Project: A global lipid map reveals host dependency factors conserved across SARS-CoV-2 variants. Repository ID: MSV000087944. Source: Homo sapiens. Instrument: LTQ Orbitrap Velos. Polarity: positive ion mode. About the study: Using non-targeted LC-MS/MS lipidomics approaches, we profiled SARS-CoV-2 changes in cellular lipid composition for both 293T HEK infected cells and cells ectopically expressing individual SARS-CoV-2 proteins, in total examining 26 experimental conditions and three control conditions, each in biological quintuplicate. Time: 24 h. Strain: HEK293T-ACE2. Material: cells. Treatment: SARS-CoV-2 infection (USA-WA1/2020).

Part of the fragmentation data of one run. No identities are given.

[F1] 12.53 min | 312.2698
167.9945 = 1
312.2707 = 100

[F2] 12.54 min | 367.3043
81.1176 = 9
109.1416 = 16
123.0470 = 17
125.1338 = 9
135.0526 = 6
137.0323 = 11
149.0706 = 8
151.0340 = 12
163.1721 = 9
165.1976 = 10
177.1826 = 10
179.1742 = 7
191.1849 = 9
192.9970 = 11
207.0733 = 7
221.2026 = 9
233.1927 = 6
243.1961 = 11
257.1292 = 6
307.2469 = 14
309.1464 = 7
311.2129 = 8
315.2445 = 8
317.2729 = 45
321.0290 = 8
331.2277 = 15
348.3536 = 8
349.2451 = 100

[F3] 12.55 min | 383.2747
91.0598 = 5
131.0873 = 13
133.0512 = 21
159.1735 = 5
171.0791 = 5
183.0999 = 6
185.0776 = 25
197.0766 = 8
199.2230 = 9
209.1627 = 5
211.1852 = 6
213.2307 = 4
225.0933 = 5
235.1598 = 4
237.1266 = 52
249.1504 = 26
251.1186 = 11
263.1658 = 20
277.2324 = 4
301.2380 = 6
303.2018 = 8
315.1624 = 10
317.2314 = 100
323.1401 = 8
327.1596 = 5
341.2819 = 5
355.3414 = 6
365.0869 = 32

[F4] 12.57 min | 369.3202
97.1110 = 19
111.1137 = 19
115.1077 = 8
123.1395 = 14
137.1801 = 17
151.1799 = 8
165.1479 = 8
171.1451 = 10
189.1066 = 8
217.2228 = 9
231.2416 = 7
237.1124 = 14
243.1394 = 8
245.2274 = 14
259.1927 = 11
271.2433 = 7
273.2008 = 14
281.2001 = 9
285.2655 = 10
287.2063 = 34
299.1594 = 8
301.2030 = 7
303.2151 = 26
309.2029 = 8
313.2454 = 18
318.3890 = 8
319.3793 = 26
351.2806 = 100

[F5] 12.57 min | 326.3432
256.2649 = 2
326.3431 = 100

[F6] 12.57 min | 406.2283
308.2962 = 5
310.3117 = 100

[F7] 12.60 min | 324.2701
323.1696 = 1
323.2573 = 15
324.0943 = 2
324.1797 = 5
324.2144 = 1
324.2381 = 2
324.2705 = 100
324.3263 = 66

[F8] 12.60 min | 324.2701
122.9959 = 15
128.1118 = 10
142.0948 = 10
154.0796 = 7
156.1956 = 19
167.1184 = 7
199.2234 = 13
200.1666 = 12
208.1812 = 6
212.2696 = 15
224.2502 = 6
225.2207 = 8
226.0970 = 9
228.1258 = 10
240.1167 = 12
241.2135 = 7
252.2550 = 8
254.3123 = 10
261.2405 = 18
264.2169 = 22
267.2875 = 20
268.3257 = 32
279.2877 = 12
282.2065 = 9
288.1535 = 9
306.1347 = 100
307.2950 = 24
315.9563 = 7

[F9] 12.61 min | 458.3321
131.9892 = 19
208.0323 = 4
291.0973 = 3
309.2962 = 6
360.3339 = 7
362.3390 = 9
390.3224 = 4
394.3282 = 8
398.1187 = 6
400.1246 = 4
413.2220 = 3
414.3597 = 6
416.3160 = 4
424.3677 = 9
430.4522 = 3
439.3649 = 9
440.3309 = 43
441.3094 = 100

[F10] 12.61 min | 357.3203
85.1157 = 7
97.0420 = 10
109.1335 = 4
111.1376 = 8
115.1341 = 4
123.0964 = 3
124.9804 = 6
147.1507 = 3
155.1372 = 3
171.0810 = 4
175.0488 = 14
185.2303 = 3
209.1421 = 4
217.1889 = 5
231.1994 = 4
241.2138 = 3
245.0150 = 8
247.2429 = 5
259.2002 = 6
261.0909 = 6
269.2534 = 7
273.2844 = 6
287.2648 = 7
296.2952 = 6
301.3171 = 7
315.2597 = 4
339.3474 = 100
340.3275 = 5

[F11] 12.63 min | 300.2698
299.1669 = 1
299.2585 = 11
299.3131 = 1
300.0916 = 2
300.1450 = 12
300.1759 = 8
300.2698 = 100
300.2964 = 1
300.3189 = 1
300.3309 = 1

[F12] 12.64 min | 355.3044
83.0342 = 8
88.0464 = 12
95.0589 = 13
97.0564 = 18
109.0927 = 12
111.0090 = 14
123.1239 = 11
125.1440 = 9
137.0678 = 11
151.1883 = 7
185.1422 = 7
193.2025 = 8
215.2182 = 7
223.1947 = 7
231.2477 = 8
267.1581 = 12
271.1527 = 7
273.1605 = 6
281.2100 = 9
285.2453 = 12
295.1458 = 12
299.1981 = 6
303.3707 = 7
305.3721 = 15
309.2010 = 9
319.1827 = 11
336.4071 = 17
337.2424 = 100
